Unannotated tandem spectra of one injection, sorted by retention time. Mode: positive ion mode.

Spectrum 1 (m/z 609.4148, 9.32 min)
{609.4141, 100}
{186.1225, 5}
{117.0909, 5}
{244.1667, 5}
{267.1812, 4}
{215.1469, 4}
{175.1339, 4}
{81.0333, 3}
{247.8298, 3}
{305.8687, 3}
{525.3491, 3}
{447.2947, 3}
{389.2486, 3}
{273.1864, 3}
{99.0792, 2}
{467.3079, 2}
{325.2161, 2}
{286.8642, 2}

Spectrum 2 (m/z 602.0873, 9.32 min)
{447.2950, 100}
{244.1656, 96}
{186.1254, 94}
{175.1334, 94}
{438.2903, 90}
{505.3300, 81}
{117.0902, 77}
{247.8310, 76}
{267.1809, 73}
{380.2491, 69}
{81.0309, 63}
{389.2515, 60}
{599.4283, 54}
{351.2277, 51}
{467.3031, 45}
{319.1890, 43}
{409.2663, 41}
{99.0805, 39}

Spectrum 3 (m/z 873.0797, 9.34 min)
{873.0797, 100}
{870.6027, 23}
{870.1002, 23}
{871.1047, 18}
{87.0436, 13}
{849.5757, 9}
{850.0712, 8}
{81.0308, 5}
{203.1275, 4}
{258.1664, 4}
{851.0752, 3}
{145.0830, 3}
{200.1255, 3}
{319.2083, 3}
{417.2501, 3}
{850.5703, 3}
{341.1953, 3}
{117.0903, 2}

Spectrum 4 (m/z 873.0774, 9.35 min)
{873.0819, 100}
{870.6036, 32}
{870.1030, 27}
{871.1086, 18}
{87.0442, 18}
{849.5798, 12}
{850.0756, 10}
{850.5834, 6}
{200.1237, 4}
{175.1339, 4}
{233.1755, 4}
{287.1862, 4}
{475.2892, 3}
{99.0794, 3}
{851.0781, 3}
{186.1241, 3}
{371.2417, 3}
{869.6506, 3}

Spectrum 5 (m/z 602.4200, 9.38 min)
{438.2908, 100}
{273.1897, 90}
{117.0910, 85}
{351.2289, 81}
{81.0323, 76}
{302.2095, 73}
{267.1745, 72}
{389.2489, 71}
{447.2921, 71}
{215.1475, 68}
{186.1217, 66}
{247.8267, 56}
{175.1314, 55}
{248.1653, 53}
{505.3296, 52}
{302.7128, 51}
{409.2707, 49}
{371.2426, 46}

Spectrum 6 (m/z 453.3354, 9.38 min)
{453.3333, 100}
{187.0361, 52}
{443.8195, 7}
{187.0079, 7}
{188.0318, 6}
{213.1656, 5}
{251.1658, 5}
{109.0996, 5}
{177.9907, 5}
{107.0846, 5}
{99.0802, 4}
{422.7102, 4}
{450.3615, 4}
{189.1673, 4}
{411.2704, 4}
{189.0412, 4}
{205.0440, 4}
{437.3343, 4}

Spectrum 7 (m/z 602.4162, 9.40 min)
{447.2929, 100}
{175.1341, 81}
{267.1759, 67}
{215.1446, 65}
{273.1870, 63}
{81.0313, 50}
{599.4019, 50}
{233.1754, 44}
{505.3449, 43}
{302.2154, 43}
{380.2492, 42}
{389.2553, 41}
{305.8695, 39}
{563.3725, 39}
{438.2881, 38}
{117.0873, 35}
{448.2956, 35}
{186.1268, 34}

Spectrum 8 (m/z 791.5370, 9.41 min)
{791.5359, 100}
{789.5457, 24}
{365.1383, 21}
{789.0489, 21}
{157.1249, 15}
{117.0900, 13}
{87.0448, 12}
{788.5785, 12}
{101.0693, 10}
{233.1752, 9}
{768.5336, 9}
{787.5153, 8}
{81.0306, 8}
{99.0799, 8}
{787.5714, 8}
{227.2028, 7}
{262.1964, 7}
{215.1733, 7}

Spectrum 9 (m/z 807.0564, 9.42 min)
{807.0563, 100}
{805.5287, 13}
{804.0943, 13}
{804.5849, 11}
{803.6083, 11}
{273.1864, 10}
{99.0813, 10}
{206.1394, 7}
{81.0301, 7}
{293.7121, 6}
{805.0811, 6}
{200.1184, 5}
{87.0447, 5}
{513.3620, 5}
{264.1816, 5}
{157.1215, 5}
{727.5145, 5}
{804.6683, 5}

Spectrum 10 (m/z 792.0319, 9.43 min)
{792.0365, 100}
{789.5539, 34}
{157.1214, 23}
{789.0563, 17}
{206.1410, 17}
{117.0921, 16}
{768.5259, 14}
{235.1624, 12}
{99.0792, 12}
{365.1335, 11}
{371.2373, 8}
{233.1754, 8}
{81.0304, 8}
{337.1086, 7}
{527.3546, 7}
{769.0207, 7}
{215.1645, 6}
{790.0500, 6}

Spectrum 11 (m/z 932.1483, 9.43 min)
{932.1474, 100}
{929.1730, 25}
{930.6382, 25}
{929.6728, 25}
{930.1750, 10}
{115.0762, 8}
{880.2773, 7}
{930.1324, 5}
{117.0919, 5}
{505.3405, 5}
{273.1866, 4}
{880.6143, 4}
{157.1221, 4}
{101.0668, 4}
{175.1328, 3}
{81.0323, 3}
{233.1775, 3}
{795.5643, 3}

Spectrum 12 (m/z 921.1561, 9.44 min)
{175.1353, 100}
{679.4680, 75}
{233.1759, 73}
{117.0921, 67}
{789.9876, 65}
{273.1862, 64}
{186.1225, 61}
{737.5076, 58}
{244.1657, 55}
{389.2664, 48}
{917.1360, 46}
{563.3802, 46}
{796.5438, 41}
{157.1213, 41}
{917.6140, 39}
{795.5574, 39}
{916.6232, 38}
{215.1547, 37}

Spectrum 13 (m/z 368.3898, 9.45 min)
{368.3896, 100}
{366.1416, 19}
{142.1279, 1}
{365.1311, 1}
{102.0937, 1}
{171.0553, 1}
{337.1742, 1}
{130.1270, 1}
{264.1555, 1}
{201.1268, 1}
{333.7390, 1}
{228.2301, 1}
{233.2281, 1}
{135.1239, 1}
{284.3035, 1}
{326.3413, 1}
{83.0857, 1}
{85.0654, 1}

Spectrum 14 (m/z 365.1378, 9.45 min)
{365.1363, 100}
{243.1032, 1}
{363.1731, 1}
{274.8045, 1}
{363.1497, 1}
{261.1133, 1}
{283.3468, 1}
{318.2064, 1}
{338.9333, 1}
{156.9922, 1}
{87.0443, 1}
{282.2039, 1}
{325.1986, 1}

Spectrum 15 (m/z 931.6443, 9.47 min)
{931.6456, 100}
{929.1635, 19}
{929.6685, 17}
{928.6563, 4}
{928.1571, 3}
{679.4648, 3}
{175.1330, 2}
{87.0441, 2}
{563.3781, 2}
{233.1770, 2}
{505.3302, 2}
{911.6389, 2}
{927.6345, 2}
{117.0920, 2}
{389.2600, 2}
{313.1979, 2}
{157.1236, 2}
{621.4249, 2}

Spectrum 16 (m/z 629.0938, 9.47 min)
{629.0982, 100}
{117.0909, 9}
{99.0811, 7}
{247.8311, 6}
{621.4203, 6}
{627.4429, 5}
{267.1762, 5}
{175.1354, 4}
{81.0336, 4}
{447.2924, 4}
{215.1443, 4}
{626.5037, 4}
{157.1187, 4}
{273.1844, 3}
{325.2173, 3}
{186.1241, 3}
{389.2695, 3}
{563.3821, 3}

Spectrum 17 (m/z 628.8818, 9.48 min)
{628.8804, 100}
{81.0473, 8}
{325.2787, 6}
{621.5364, 6}
{447.3821, 5}
{305.9308, 5}
{247.8738, 5}
{117.1143, 4}
{389.3328, 4}
{186.1567, 4}
{625.6069, 4}
{273.2403, 3}
{286.9147, 3}
{215.1853, 3}
{496.4268, 3}
{627.2289, 3}
{157.1335, 3}
{175.1698, 3}

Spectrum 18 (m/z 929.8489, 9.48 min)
{929.8457, 100}
{795.6936, 27}
{679.5884, 26}
{928.3350, 23}
{621.5318, 23}
{737.6410, 23}
{117.1128, 21}
{447.3753, 19}
{175.1665, 18}
{233.2198, 15}
{563.4946, 15}
{738.6494, 14}
{99.0996, 14}
{505.4297, 13}
{927.8574, 13}
{926.8673, 12}
{853.7542, 12}
{927.3762, 11}

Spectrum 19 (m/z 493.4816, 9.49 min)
{493.4830, 100}
{381.3352, 13}
{382.3364, 10}
{457.4041, 6}
{456.0463, 5}
{93.0686, 5}
{478.0410, 4}
{327.1130, 4}
{89.0768, 4}
{490.4388, 4}
{491.5147, 4}
{191.1901, 4}
{397.6903, 4}
{435.4033, 4}
{381.2896, 3}
{387.3063, 3}
{196.9939, 3}
{269.1160, 3}

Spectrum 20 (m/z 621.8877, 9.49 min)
{619.4823, 100}
{117.1133, 67}
{619.5475, 59}
{81.0465, 50}
{233.2182, 50}
{447.3755, 47}
{313.2614, 42}
{99.0996, 38}
{389.3259, 37}
{273.2378, 36}
{505.4255, 32}
{618.8628, 32}
{175.1693, 31}
{467.4050, 30}
{215.1849, 28}
{619.2017, 26}
{487.4253, 23}
{307.2474, 22}

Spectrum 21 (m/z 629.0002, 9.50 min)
{629.0009, 100}
{267.2811, 6}
{186.1933, 6}
{117.1356, 6}
{81.0615, 4}
{273.2916, 4}
{215.2279, 4}
{247.9240, 4}
{447.4676, 3}
{305.9859, 3}
{626.7430, 3}
{157.1667, 3}
{331.3466, 3}
{625.7369, 3}
{467.4859, 3}
{505.5327, 3}
{389.3937, 3}
{99.1185, 2}

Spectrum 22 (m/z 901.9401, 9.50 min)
{901.9431, 100}
{899.9669, 30}
{899.4647, 25}
{87.0769, 10}
{879.4320, 10}
{878.9338, 7}
{879.9222, 3}
{203.2048, 3}
{842.2460, 3}
{899.2858, 3}
{900.2982, 3}
{417.4014, 2}
{842.5747, 2}
{505.5352, 2}
{475.4686, 2}
{849.8988, 2}
{88.0833, 2}
{841.8964, 2}

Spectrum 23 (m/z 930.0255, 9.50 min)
{930.0195, 100}
{621.6555, 23}
{795.8522, 20}
{117.1359, 19}
{737.7859, 19}
{928.5148, 19}
{679.7269, 18}
{447.4627, 15}
{853.9109, 15}
{505.5228, 14}
{622.6602, 13}
{911.9683, 12}
{563.5948, 12}
{175.1987, 11}
{389.3982, 10}
{101.1334, 10}
{738.7883, 10}
{564.5940, 10}

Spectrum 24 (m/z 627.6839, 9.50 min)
{625.7390, 100}
{117.1374, 91}
{621.6586, 76}
{627.6912, 70}
{233.2634, 70}
{389.3993, 69}
{563.5861, 68}
{467.4870, 68}
{447.4662, 67}
{186.1942, 60}
{175.1979, 56}
{267.2784, 55}
{505.5341, 50}
{81.0606, 48}
{247.9268, 46}
{331.3338, 40}
{215.2299, 40}
{438.4518, 40}

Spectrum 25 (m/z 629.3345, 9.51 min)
{629.3351, 100}
{117.1363, 7}
{247.9248, 6}
{273.2896, 4}
{447.4605, 4}
{186.1955, 4}
{505.5270, 4}
{621.6590, 4}
{267.2756, 3}
{175.1989, 3}
{325.3410, 3}
{626.7255, 3}
{233.2610, 3}
{467.4890, 3}
{389.4004, 3}
{409.4260, 3}
{81.0612, 3}
{244.2604, 2}

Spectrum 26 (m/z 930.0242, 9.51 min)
{930.0242, 100}
{505.5309, 33}
{621.6559, 32}
{679.7191, 30}
{795.8507, 25}
{563.5869, 24}
{737.7850, 24}
{175.1995, 24}
{389.3981, 22}
{447.4598, 18}
{117.1354, 18}
{853.9141, 17}
{854.9169, 14}
{796.8552, 13}
{911.9715, 13}
{233.2631, 11}
{445.4471, 10}
{506.5316, 10}

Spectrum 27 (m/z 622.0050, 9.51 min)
{619.6150, 100}
{117.1357, 81}
{244.2589, 81}
{267.2796, 79}
{247.9258, 79}
{438.4532, 79}
{389.3979, 75}
{447.4657, 70}
{99.1175, 66}
{215.2306, 65}
{619.6737, 61}
{273.2906, 60}
{380.3928, 51}
{505.5232, 50}
{618.9844, 49}
{302.3210, 47}
{248.2575, 46}
{371.3813, 44}

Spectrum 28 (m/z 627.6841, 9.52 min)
{625.7394, 100}
{447.4620, 64}
{505.5292, 55}
{186.1957, 53}
{267.2800, 49}
{563.5847, 45}
{117.1364, 44}
{389.4024, 44}
{627.6875, 42}
{621.6564, 40}
{317.2956, 38}
{175.1998, 36}
{233.2663, 36}
{325.3443, 34}
{380.3925, 32}
{305.9922, 31}
{81.0629, 30}
{306.3220, 29}

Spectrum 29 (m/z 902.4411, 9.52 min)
{902.4449, 100}
{899.9656, 21}
{899.4662, 19}
{900.4670, 15}
{87.0773, 14}
{879.4357, 10}
{878.9271, 10}
{879.9254, 4}
{203.2040, 3}
{287.3002, 3}
{899.6200, 3}
{899.2778, 2}
{81.0621, 2}
{850.4095, 2}
{117.1329, 2}
{175.1945, 2}
{417.4147, 2}
{313.3123, 2}

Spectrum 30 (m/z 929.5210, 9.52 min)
{929.5222, 100}
{737.7847, 15}
{621.6500, 13}
{505.5296, 13}
{563.5914, 13}
{679.7181, 12}
{447.4653, 9}
{927.0424, 9}
{853.9078, 9}
{927.5419, 8}
{795.8483, 8}
{117.1343, 8}
{911.9706, 7}
{175.1981, 6}
{854.9221, 6}
{389.3969, 5}
{331.3490, 4}
{233.2653, 4}

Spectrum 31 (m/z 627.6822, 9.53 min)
{625.7418, 100}
{267.2780, 44}
{447.4613, 43}
{621.6606, 41}
{505.5230, 39}
{317.2954, 37}
{409.4218, 33}
{81.0613, 33}
{563.5874, 32}
{438.9569, 31}
{247.9252, 27}
{286.9666, 26}
{117.1328, 26}
{99.1173, 25}
{244.2576, 25}
{325.3412, 24}
{302.3216, 24}
{215.2272, 19}

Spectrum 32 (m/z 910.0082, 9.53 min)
{117.1356, 100}
{175.2000, 91}
{233.2635, 77}
{108.1260, 46}
{204.2316, 42}
{87.0776, 41}
{99.1177, 40}
{115.1183, 40}
{291.3280, 36}
{262.2950, 35}
{137.1598, 34}
{157.1810, 29}
{407.4534, 23}
{176.2063, 19}
{159.1973, 19}
{101.1326, 16}
{541.6063, 16}
{258.2628, 15}

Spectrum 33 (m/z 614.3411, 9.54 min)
{117.1355, 100}
{108.1265, 65}
{175.2003, 59}
{137.1590, 52}
{233.2650, 44}
{166.1922, 41}
{186.1942, 39}
{81.0617, 34}
{99.1194, 34}
{447.4627, 33}
{195.8800, 31}
{215.2334, 31}
{115.1184, 27}
{87.0772, 25}
{389.3989, 23}
{273.2885, 23}
{244.2590, 21}
{157.1788, 21}

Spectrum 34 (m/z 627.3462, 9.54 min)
{625.7415, 100}
{621.6541, 60}
{317.2943, 53}
{117.1358, 49}
{447.4646, 43}
{389.3982, 39}
{467.4915, 39}
{233.2616, 38}
{186.1953, 37}
{409.4194, 35}
{505.5223, 34}
{247.9235, 33}
{99.1179, 31}
{331.3308, 30}
{622.6585, 30}
{438.4611, 29}
{627.3431, 29}
{248.2612, 27}

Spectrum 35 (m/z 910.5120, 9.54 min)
{117.1359, 100}
{233.2633, 87}
{175.1991, 78}
{115.1189, 57}
{108.1276, 56}
{291.3274, 49}
{99.1180, 44}
{157.1823, 43}
{349.3909, 34}
{262.2960, 32}
{159.1974, 31}
{87.0770, 28}
{204.2280, 24}
{101.1347, 22}
{166.1906, 21}
{234.2684, 18}
{425.4729, 18}
{137.1591, 17}

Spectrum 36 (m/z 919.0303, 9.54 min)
{175.1999, 100}
{117.1352, 99}
{916.9695, 97}
{917.4709, 96}
{273.2906, 84}
{679.7186, 71}
{302.3245, 66}
{233.2637, 66}
{505.5301, 65}
{737.7806, 60}
{563.5924, 58}
{99.1183, 55}
{853.9119, 55}
{621.6520, 54}
{795.8462, 54}
{244.2595, 52}
{215.2272, 49}
{447.4649, 48}

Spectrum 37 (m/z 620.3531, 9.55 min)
{247.9244, 100}
{447.4665, 71}
{467.4843, 68}
{186.1953, 68}
{389.3978, 66}
{81.0616, 56}
{505.5285, 54}
{117.1344, 52}
{175.1989, 51}
{409.4245, 49}
{380.3900, 48}
{233.2648, 44}
{99.1183, 42}
{273.2926, 40}
{617.7111, 39}
{244.2564, 38}
{563.5937, 38}
{302.3242, 38}

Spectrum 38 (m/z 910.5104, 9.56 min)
{117.1356, 100}
{175.1996, 87}
{233.2646, 82}
{291.3268, 58}
{108.1271, 42}
{262.2960, 42}
{115.1191, 36}
{99.1180, 35}
{101.1346, 33}
{87.0773, 29}
{204.2309, 29}
{157.1821, 28}
{137.1580, 21}
{320.3615, 21}
{159.1978, 17}
{195.2232, 14}
{349.3977, 14}
{166.1924, 13}

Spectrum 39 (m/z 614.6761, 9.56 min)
{108.1267, 100}
{117.1349, 65}
{137.1587, 60}
{175.1988, 57}
{447.4601, 56}
{186.1939, 54}
{215.2326, 50}
{233.2646, 47}
{99.1170, 36}
{244.2635, 35}
{81.0611, 35}
{195.8847, 34}
{389.3973, 33}
{87.0772, 28}
{115.1190, 28}
{563.5862, 27}
{195.2236, 27}
{291.3235, 26}

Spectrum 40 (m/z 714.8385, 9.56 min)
{414.4579, 100}
{415.4592, 36}
{339.3984, 21}
{711.8102, 9}
{321.3835, 9}
{215.2617, 8}
{340.4032, 4}
{696.8277, 4}
{416.4637, 4}
{432.4940, 4}
{175.2164, 4}
{211.2271, 4}
{131.1350, 3}
{229.2369, 3}
{712.8030, 3}
{166.1885, 3}
{199.2234, 3}
{121.1474, 3}

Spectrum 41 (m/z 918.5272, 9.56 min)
{117.1362, 100}
{175.1998, 97}
{273.2909, 82}
{233.2640, 75}
{679.7203, 74}
{737.7838, 74}
{244.2606, 71}
{563.5911, 70}
{505.5306, 69}
{621.6553, 67}
{795.8445, 64}
{101.1342, 56}
{447.4613, 56}
{916.9669, 54}
{215.2270, 50}
{99.1183, 49}
{186.1956, 49}
{302.3235, 45}

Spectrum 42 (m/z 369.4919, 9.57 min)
{147.1721, 100}
{161.1940, 68}
{175.2130, 48}
{109.1413, 44}
{243.3029, 37}
{135.1674, 37}
{149.1905, 31}
{81.1010, 28}
{95.1210, 26}
{215.2604, 25}
{133.1522, 24}
{189.2360, 22}
{121.1458, 20}
{203.2545, 19}
{367.2857, 17}
{229.2826, 15}
{148.1813, 15}
{83.1173, 15}

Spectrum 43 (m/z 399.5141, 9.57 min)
{97.1014, 100}
{109.1062, 95}
{123.1276, 37}
{81.1021, 22}
{147.1735, 21}
{259.3015, 18}
{177.1961, 16}
{163.1743, 13}
{241.2854, 13}
{109.1415, 12}
{123.1667, 11}
{110.1089, 11}
{145.1563, 11}
{217.2682, 10}
{397.4425, 10}
{135.1674, 10}
{83.0807, 9}
{215.2622, 9}

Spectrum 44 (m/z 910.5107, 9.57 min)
{233.2632, 100}
{175.1990, 97}
{117.1357, 91}
{291.3262, 50}
{115.1193, 46}
{262.2970, 36}
{101.1341, 35}
{157.1820, 34}
{87.0773, 27}
{108.1266, 26}
{204.2317, 26}
{99.1180, 22}
{166.1908, 18}
{349.3900, 17}
{262.7981, 16}
{320.3614, 13}
{159.1973, 13}
{137.1590, 12}

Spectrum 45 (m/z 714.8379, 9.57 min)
{414.4573, 100}
{415.4612, 25}
{339.3990, 14}
{321.3794, 8}
{161.1970, 7}
{696.8256, 6}
{201.2415, 5}
{711.8124, 5}
{203.2204, 5}
{87.0778, 5}
{149.1924, 4}
{215.2611, 4}
{710.8057, 4}
{177.1933, 4}
{191.2157, 4}
{416.4673, 4}
{711.7593, 4}
{197.2104, 4}

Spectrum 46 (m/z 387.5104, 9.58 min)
{243.3021, 100}
{385.4033, 95}
{161.1932, 83}
{215.2623, 68}
{81.1005, 65}
{121.1484, 57}
{83.1171, 50}
{259.3051, 50}
{149.1951, 44}
{147.1635, 42}
{123.1606, 37}
{341.3191, 36}
{107.1273, 34}
{109.1099, 34}
{93.1089, 29}
{203.2605, 29}
{260.0304, 28}
{109.1410, 26}

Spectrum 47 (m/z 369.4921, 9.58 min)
{147.1724, 100}
{161.1933, 98}
{135.1683, 63}
{175.2144, 45}
{109.1418, 35}
{149.1899, 31}
{215.2639, 31}
{95.1214, 29}
{123.1644, 24}
{81.1005, 21}
{83.1177, 17}
{243.3017, 17}
{121.1463, 16}
{203.2559, 14}
{257.3212, 14}
{107.1274, 13}
{119.1317, 12}
{133.1497, 11}

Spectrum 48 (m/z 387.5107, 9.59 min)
{135.1693, 100}
{385.4006, 85}
{189.2388, 52}
{341.3290, 48}
{203.2619, 42}
{385.3512, 39}
{161.1925, 33}
{187.2274, 30}
{95.1193, 29}
{215.2613, 28}
{217.2735, 28}
{149.1855, 27}
{177.8217, 27}
{109.1389, 27}
{133.1540, 25}
{175.2167, 25}
{163.2051, 23}
{151.1703, 21}

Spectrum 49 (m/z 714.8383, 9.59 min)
{414.4577, 100}
{415.4615, 30}
{711.7939, 14}
{339.3921, 14}
{215.2565, 8}
{158.1437, 8}
{711.7417, 8}
{321.3803, 8}
{149.1887, 7}
{121.1437, 7}
{712.8002, 7}
{432.4825, 6}
{199.2235, 6}
{230.2875, 6}
{401.3841, 6}
{429.4231, 6}
{175.2197, 5}
{231.2647, 5}

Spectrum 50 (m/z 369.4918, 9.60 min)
{147.1722, 100}
{161.1937, 96}
{95.1212, 41}
{133.1516, 39}
{175.2149, 37}
{243.3007, 33}
{367.2826, 32}
{121.1468, 28}
{135.1687, 26}
{149.1916, 26}
{189.2347, 25}
{109.1440, 23}
{203.2551, 20}
{229.2865, 19}
{123.1622, 19}
{81.1001, 19}
{105.1098, 19}
{148.1746, 16}

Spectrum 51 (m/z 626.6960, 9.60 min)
{626.6947, 100}
{317.2915, 17}
{563.5911, 9}
{215.2270, 8}
{447.4616, 8}
{99.1174, 7}
{621.6499, 7}
{389.3966, 6}
{175.2014, 5}
{117.1363, 5}
{267.2771, 5}
{157.1681, 5}
{295.3076, 5}
{505.5251, 5}
{624.6544, 4}
{401.2864, 4}
{87.0752, 4}
{318.2993, 4}

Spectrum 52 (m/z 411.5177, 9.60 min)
{161.1577, 100}
{95.1195, 96}
{107.1304, 93}
{163.2083, 84}
{177.2267, 79}
{159.1763, 75}
{115.1182, 74}
{137.1515, 74}
{149.1538, 70}
{109.1026, 67}
{231.0861, 61}
{97.1357, 58}
{173.1956, 58}
{357.8459, 56}
{103.1111, 54}
{111.0827, 54}
{175.2143, 53}
{409.4933, 53}

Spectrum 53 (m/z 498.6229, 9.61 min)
{495.7532, 100}
{481.5845, 94}
{480.3411, 81}
{151.1645, 69}
{203.2126, 69}
{495.4708, 60}
{497.0118, 60}
{153.0591, 58}
{124.1198, 56}
{472.0271, 56}
{437.3850, 50}
{457.7475, 46}
{87.0771, 44}
{133.1530, 44}
{496.5107, 44}
{205.0302, 42}
{233.2554, 42}
{253.2144, 42}

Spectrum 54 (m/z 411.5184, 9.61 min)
{163.2094, 100}
{83.1166, 53}
{409.5023, 51}
{135.1682, 41}
{109.1062, 35}
{204.2256, 33}
{171.1864, 32}
{163.1759, 29}
{231.1181, 29}
{169.8474, 28}
{156.8479, 27}
{344.6933, 27}
{201.2143, 27}
{164.2134, 26}
{173.1553, 26}
{145.1548, 23}
{149.1196, 23}
{172.1889, 23}

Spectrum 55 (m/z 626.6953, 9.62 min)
{626.6933, 100}
{247.9236, 8}
{621.6597, 7}
{186.1955, 7}
{505.5217, 7}
{389.4092, 6}
{305.9859, 6}
{317.2955, 6}
{244.2573, 6}
{117.1367, 5}
{563.5892, 5}
{267.2832, 5}
{273.2906, 5}
{286.9703, 4}
{447.4622, 4}
{115.1185, 4}
{166.1919, 4}
{81.0632, 4}

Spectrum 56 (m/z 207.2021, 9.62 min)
{207.2027, 100}
{165.1757, 53}
{166.1595, 17}
{148.1430, 15}
{83.0910, 10}
{124.1343, 8}
{166.1795, 7}
{149.1477, 4}
{84.0759, 4}
{165.1130, 2}
{165.9953, 1}
{166.2146, 1}
{167.1567, 1}
{167.1057, 1}
{125.1322, 1}

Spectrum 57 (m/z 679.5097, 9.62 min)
{365.2738, 100}
{337.2323, 41}
{366.2781, 29}
{677.6647, 18}
{338.2347, 5}
{677.7938, 4}
{367.2737, 3}
{142.9941, 3}
{399.4613, 2}

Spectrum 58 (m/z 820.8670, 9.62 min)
{820.8671, 100}
{818.3885, 41}
{818.8882, 34}
{157.1814, 24}
{117.1387, 21}
{651.7483, 20}
{652.7409, 17}
{797.8511, 16}
{175.1970, 14}
{264.2812, 12}
{817.9205, 12}
{817.8789, 10}
{206.2196, 9}
{215.2280, 9}
{818.9774, 8}
{651.6907, 8}
{101.1332, 8}
{99.1180, 8}

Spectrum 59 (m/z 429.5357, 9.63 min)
{165.1542, 100}
{427.4657, 34}
{177.1581, 15}
{163.1729, 14}
{205.1999, 11}
{166.1583, 11}
{164.1438, 10}
{175.1754, 7}
{135.1318, 7}
{191.1821, 7}
{289.3251, 7}
{219.2215, 6}
{401.4932, 6}
{137.1479, 5}
{149.1524, 5}
{164.1786, 5}
{177.1933, 4}
{247.2629, 4}

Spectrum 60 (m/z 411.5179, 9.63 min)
{109.1052, 100}
{97.1023, 93}
{161.1585, 75}
{135.1683, 73}
{163.2122, 63}
{81.0986, 61}
{95.1214, 58}
{149.1510, 55}
{201.2447, 52}
{164.1761, 51}
{145.1562, 48}
{110.1044, 47}
{118.0108, 41}
{241.1440, 41}
{175.1763, 39}
{84.1047, 37}
{241.1963, 36}
{320.3017, 36}

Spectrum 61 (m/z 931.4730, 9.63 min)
{931.4758, 100}
{929.5104, 44}
{928.9916, 26}
{928.4987, 22}
{907.9603, 11}
{87.0771, 11}
{908.4583, 11}
{737.7896, 9}
{679.7169, 9}
{563.5913, 8}
{621.6581, 8}
{117.1342, 7}
{795.8479, 6}
{908.9641, 5}
{447.4710, 5}
{81.0620, 5}
{853.9191, 5}
{738.7770, 5}

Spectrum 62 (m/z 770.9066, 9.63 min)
{752.8868, 100}
{590.7740, 58}
{753.8933, 37}
{572.7565, 22}
{573.7659, 20}
{591.7717, 16}
{767.8828, 12}
{592.7792, 10}
{768.8996, 9}
{767.8382, 9}
{754.8881, 9}
{768.8429, 8}
{608.8055, 8}
{117.1354, 8}
{195.8839, 7}
{753.8276, 7}
{87.0710, 7}
{233.2640, 7}

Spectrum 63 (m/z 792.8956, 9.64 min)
{792.8981, 100}
{789.8660, 5}
{625.7192, 4}
{624.7112, 4}
{748.7588, 3}
{790.8136, 3}
{790.8887, 3}
{623.7137, 3}
{788.8181, 2}
{455.4254, 2}
{207.2036, 2}
{482.4834, 2}
{788.8545, 2}
{511.5057, 2}
{99.1175, 2}
{185.1082, 2}
{225.2216, 2}
{189.2348, 2}

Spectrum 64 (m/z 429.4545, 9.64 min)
{429.4546, 100}
{165.1216, 50}
{427.3845, 9}
{164.1122, 7}
{205.1619, 7}
{163.1418, 6}
{166.1252, 5}
{177.1264, 5}
{191.1425, 5}
{149.1246, 4}
{219.1796, 3}
{203.1447, 3}
{175.1462, 3}
{173.1281, 2}
{135.1056, 2}
{121.1248, 2}
{233.1975, 2}
{85.1148, 2}

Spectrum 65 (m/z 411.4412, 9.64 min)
{411.4409, 100}
{83.1022, 11}
{97.0824, 10}
{109.0856, 6}
{81.0854, 5}
{139.1737, 3}
{147.1429, 3}
{129.0942, 2}
{175.1446, 2}
{163.1420, 2}
{201.1664, 2}
{107.1381, 2}
{290.3472, 2}
{97.1206, 2}
{218.9234, 2}
{409.4644, 2}
{149.1562, 2}
{336.3010, 2}

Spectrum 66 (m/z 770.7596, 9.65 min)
{262.3028, 100}
{752.7487, 52}
{590.6614, 31}
{753.7486, 31}
{263.3046, 26}
{572.6505, 19}
{280.3185, 17}
{250.2975, 17}
{591.6722, 16}
{768.7397, 12}
{767.7093, 11}
{574.6647, 10}
{573.6445, 8}
{175.1670, 7}
{560.6391, 7}
{328.3878, 6}
{87.0593, 6}
{754.7565, 6}

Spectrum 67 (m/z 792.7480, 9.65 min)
{792.7449, 100}
{789.7429, 7}
{175.1738, 4}
{748.6340, 4}
{625.6095, 4}
{99.0984, 3}
{790.6740, 3}
{101.0894, 3}
{157.1473, 3}
{482.3995, 2}
{483.4111, 2}
{788.6642, 2}
{789.2188, 2}
{511.3949, 2}
{527.5113, 2}
{788.7073, 2}
{790.2175, 2}
{206.1763, 2}

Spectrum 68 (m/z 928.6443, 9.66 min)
{928.6462, 100}
{87.0432, 40}
{907.6150, 36}
{908.1168, 23}
{926.6876, 19}
{908.6291, 16}
{145.0868, 14}
{621.4275, 14}
{925.6570, 12}
{117.0912, 12}
{926.1629, 11}
{795.5436, 10}
{203.1281, 10}
{737.5086, 9}
{679.4683, 8}
{909.1401, 8}
{175.1348, 7}
{879.1197, 7}

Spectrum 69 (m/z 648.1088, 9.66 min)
{337.1057, 100}
{648.1104, 85}
{338.1089, 8}
{247.8300, 8}
{646.4630, 7}
{117.0889, 7}
{645.4684, 6}
{646.5131, 6}
{267.1771, 5}
{505.3388, 5}
{175.1343, 5}
{438.2881, 5}
{157.1202, 4}
{646.4273, 4}
{81.0315, 4}
{101.0973, 4}
{186.1235, 4}
{448.3004, 3}

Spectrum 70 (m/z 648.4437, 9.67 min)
{648.4457, 100}
{337.1052, 99}
{338.1105, 17}
{267.1792, 6}
{505.3357, 5}
{175.1351, 5}
{117.0910, 5}
{646.4640, 5}
{389.2461, 5}
{233.1770, 4}
{645.5117, 4}
{81.0303, 4}
{344.9069, 4}
{447.2910, 3}
{503.3302, 3}
{247.1576, 3}
{467.3132, 3}
{87.0444, 3}

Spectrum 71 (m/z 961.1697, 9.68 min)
{961.1694, 100}
{959.6570, 27}
{958.1877, 17}
{958.6998, 13}
{959.2024, 7}
{957.6746, 4}
{117.0900, 4}
{957.1808, 3}
{679.4625, 3}
{621.4152, 3}
{175.1361, 3}
{505.3297, 2}
{563.3723, 2}
{873.0832, 2}
{792.6043, 2}
{735.4936, 2}
{796.5488, 2}
{957.3248, 2}

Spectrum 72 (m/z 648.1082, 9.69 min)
{648.1085, 100}
{337.1046, 59}
{117.0908, 12}
{447.2917, 7}
{338.1069, 6}
{646.4271, 5}
{409.2646, 4}
{215.1469, 4}
{438.2873, 4}
{244.1662, 4}
{496.3292, 4}
{99.0794, 4}
{248.1662, 4}
{563.3764, 3}
{645.4872, 3}
{389.2464, 3}
{621.4103, 3}
{505.3286, 3}

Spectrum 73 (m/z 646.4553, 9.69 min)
{337.1056, 100}
{186.1224, 28}
{621.4236, 26}
{247.8293, 25}
{389.2552, 22}
{215.1442, 20}
{643.4535, 19}
{117.0910, 17}
{447.2884, 16}
{505.3434, 16}
{331.2306, 16}
{175.1337, 15}
{608.4218, 15}
{563.3736, 14}
{496.3276, 14}
{380.2530, 14}
{267.1800, 13}
{361.2335, 13}

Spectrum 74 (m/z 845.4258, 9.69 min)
{841.9152, 100}
{677.5110, 85}
{842.2511, 76}
{842.5876, 54}
{678.5154, 52}
{841.5827, 51}
{843.5523, 24}
{842.9171, 18}
{679.5168, 17}
{681.5419, 13}
{843.2452, 9}
{843.6310, 8}
{842.0622, 7}
{845.4225, 6}
{841.2260, 6}
{682.5427, 5}
{841.6980, 5}
{841.4972, 5}

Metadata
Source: Homo sapiens
Mass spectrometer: maXis
Study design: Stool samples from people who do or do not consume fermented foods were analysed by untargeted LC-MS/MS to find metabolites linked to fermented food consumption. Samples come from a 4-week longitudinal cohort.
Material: feces
Study: Danone fermentation study
MassIVE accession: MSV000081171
